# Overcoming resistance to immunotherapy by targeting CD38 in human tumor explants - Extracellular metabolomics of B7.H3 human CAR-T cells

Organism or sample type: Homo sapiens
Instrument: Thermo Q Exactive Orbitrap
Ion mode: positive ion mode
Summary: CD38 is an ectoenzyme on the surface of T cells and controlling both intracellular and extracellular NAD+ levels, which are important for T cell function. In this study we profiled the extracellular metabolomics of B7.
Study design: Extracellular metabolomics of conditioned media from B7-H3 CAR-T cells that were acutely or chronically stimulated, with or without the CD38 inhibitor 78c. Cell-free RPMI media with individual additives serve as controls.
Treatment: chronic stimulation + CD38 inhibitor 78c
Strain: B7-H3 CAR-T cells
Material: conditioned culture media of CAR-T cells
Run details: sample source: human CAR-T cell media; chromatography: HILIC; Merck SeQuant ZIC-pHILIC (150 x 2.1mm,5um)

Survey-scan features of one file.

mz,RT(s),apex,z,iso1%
656.885,641,9.5e5,-,-
201.051,641,4.3e5,-,-
112.039,643,8.3e5,-,-
336.894,645,2.6e6,1,6
414.885,645,1.6e6,1,14
98.984,645,1.1e6,-,-
357.934,645,9.8e5,1,17
140.011,645,4.8e5,-,-
400.901,646,1.1e6,-,-
256.928,646,1.0e6,-,-
433.888,646,9.8e5,-,-
540.835,646,5.0e5,-,-
556.794,646,3.7e5,-,-
620.801,646,3.6e5,-,-
438.843,647,1.8e6,1,7
122.027,647,1.8e6,-,-
300.984,647,4.6e5,-,-
152.034,647,3.6e5,-,-
143.045,648,1.9e6,-,-
176.962,648,6.6e5,-,-
174.040,648,5.6e5,-,-
145.061,650,5.9e5,-,-
335.074,651,6.0e5,-,-
313.052,652,1.9e6,1,9
280.066,652,1.2e6,-,-
244.045,652,9.1e5,-,-
142.948,652,5.8e5,-,-
358.876,652,3.6e5,-,-
339.104,653,1.9e6,-,-
365.083,653,1.3e6,1,12
223.075,653,9.5e5,-,-
148.043,653,5.8e5,-,-
146.027,653,4.3e5,-,-
423.104,653,3.7e5,-,-
239.139,654,1.6e6,-,-
347.072,655,2.4e6,1,12
194.085,655,6.8e5,-,-
337.088,655,5.2e5,-,-
184.074,655,5.0e5,-,-
198.098,655,4.2e5,-,-
319.077,655,4.0e5,-,-
248.114,655,3.8e5,-,-
495.221,655,3.7e5,-,-
233.113,655,3.3e5,-,-
364.099,655,3.3e5,-,-
263.124,657,1.1e6,1,10
279.082,657,9.0e5,-,-
295.150,657,5.0e5,-,-
203.053,657,4.9e5,-,-
293.145,657,3.7e5,-,-
318.093,659,1.2e6,-,-
230.114,659,6.7e5,-,-
300.083,659,3.5e5,-,-
471.219,660,2.2e6,1,25
340.087,660,2.0e6,1,9
353.119,660,9.8e5,-,-
245.077,660,7.4e5,-,-
288.083,660,4.5e5,-,-
901.866,660,3.3e5,-,-
525.222,661,8.4e5,-,-
219.005,661,6.0e5,-,-
176.103,661,4.1e5,-,-
88.076,662,1.4e6,-,-
74.097,662,1.0e6,-,-
261.072,662,7.7e5,-,-
89.071,662,7.7e5,-,-
337.342,662,6.7e5,-,-
166.086,662,6.4e5,-,-
317.146,662,6.4e5,-,-
202.180,662,5.5e5,-,-
257.125,662,5.2e5,-,-
275.171,662,5.1e5,-,-
291.166,662,5.0e5,-,-
265.112,662,4.6e5,-,-
333.140,662,4.5e5,-,-
521.112,663,1.0e6,-,-
336.160,663,5.7e5,-,-
301.150,663,5.7e5,-,-
70.065,663,4.9e5,-,-
278.124,663,4.8e5,-,-
518.127,663,4.2e5,-,-
440.150,665,2.3e6,-,-
175.119,665,2.3e6,1,7
359.154,665,2.2e6,1,18
341.164,665,2.1e6,2,32
548.261,665,1.8e6,1,24
247.104,665,1.5e6,-,-
457.131,665,1.3e6,1,15
338.183,665,3.9e5,-,-
158.093,665,3.5e5,-,-
363.168,666,2.1e6,1,14
519.124,666,1.7e6,1,27
415.149,666,1.0e6,-,-
257.161,666,8.6e5,-,-
362.173,666,8.0e5,-,-
203.114,666,6.9e5,-,-
84.292,666,6.5e5,-,-
266.150,666,5.4e5,-,-
340.666,666,5.1e5,-,-
393.151,666,4.0e5,-,-
114.103,666,3.4e5,-,-
260.113,667,7.0e5,-,-
353.167,667,6.0e5,-,-
673.335,667,4.4e5,-,-
198.113,667,4.3e5,-,-
202.124,667,4.0e5,-,-
262.071,667,3.4e5,-,-
216.123,667,3.3e5,-,-
305.146,668,3.9e5,-,-
187.119,668,3.6e5,-,-
110.060,669,1.3e6,-,-
553.181,669,6.2e5,-,-
245.125,669,4.3e5,-,-
184.108,670,2.4e6,1,14
217.130,670,7.2e5,-,-
199.108,670,5.4e5,-,-
170.093,670,4.7e5,-,-
110.071,672,6.5e5,-,-
351.151,672,3.6e5,-,-
203.139,672,3.4e5,-,-
314.108,673,1.3e6,-,-
111.044,673,7.6e5,-,-
133.105,673,7.1e5,-,-
291.155,673,7.0e5,-,-
206.114,673,6.9e5,-,-
231.061,673,4.4e5,-,-
379.183,673,4.0e5,-,-
260.088,673,3.6e5,-,-
278.087,673,3.3e5,-,-
315.153,674,2.5e6,1,11
210.061,674,2.4e6,-,-
323.156,674,1.6e6,1,14
274.056,674,1.4e6,-,-
126.055,674,1.4e6,-,-
130.086,674,1.1e6,-,-
252.993,674,1.0e6,-,-
291.083,674,4.0e5,-,-
292.114,674,3.8e5,-,-
130.123,674,3.4e5,-,-
112.087,675,2.2e6,-,-
362.070,675,6.6e5,-,-
414.951,675,3.6e5,-,-
369.101,676,3.4e5,-,-
291.130,678,3.4e6,1,9
204.148,678,1.2e6,-,-
172.108,678,5.1e5,-,-
265.104,678,3.3e5,-,-
138.055,680,1.2e6,-,-
300.108,680,1.0e6,1,15
127.087,680,8.1e5,-,-
181.009,680,5.4e5,-,-
158.129,680,4.8e5,-,-
234.122,680,3.5e5,-,-
299.037,684,7.5e5,-,-
145.097,685,1.3e6,1,9
283.019,685,7.2e5,-,-
258.061,685,7.0e5,-,-
127.039,687,7.4e5,-,-
221.150,687,6.2e5,-,-
225.016,687,4.7e5,-,-
243.027,687,3.7e5,-,-
417.064,687,3.7e5,-,-
474.089,688,4.3e5,1,19
434.107,689,7.6e5,-,-
236.124,689,6.8e5,-,-
452.082,689,5.5e5,-,-
329.047,690,7.5e5,-,-
247.056,690,6.4e5,-,-
240.146,691,5.8e5,-,-
341.047,691,5.6e5,-,-
145.061,692,8.7e5,-,-
381.065,694,4.9e5,-,-
464.130,695,8.7e5,1,25
295.094,696,1.7e6,1,17
392.056,696,3.4e5,-,-
130.098,699,3.4e6,1,6
276.156,701,1.0e6,1,13
234.077,701,5.7e5,-,-
346.088,701,3.5e5,-,-
192.051,704,6.7e5,-,-
173.104,705,1.1e6,1,8
291.155,705,7.4e5,1,13
293.102,705,5.0e5,-,-
273.145,708,5.4e5,1,14
331.148,708,5.2e5,1,18
364.099,711,1.6e6,1,13
201.984,713,1.2e6,-,-
347.072,713,1.1e6,1,11
238.038,713,4.2e5,-,-
147.113,716,8.4e5,1,7
619.167,718,2.1e6,1,20
164.067,718,2.0e6,1,4
307.078,718,1.1e6,1,13
141.051,719,6.1e5,1,12
124.041,719,5.0e5,-,-
195.025,721,1.7e6,1,11
236.052,721,3.5e5,-,-
262.888,726,4.9e5,-,-
142.939,728,8.2e5,-,-
249.072,728,5.1e5,1,13
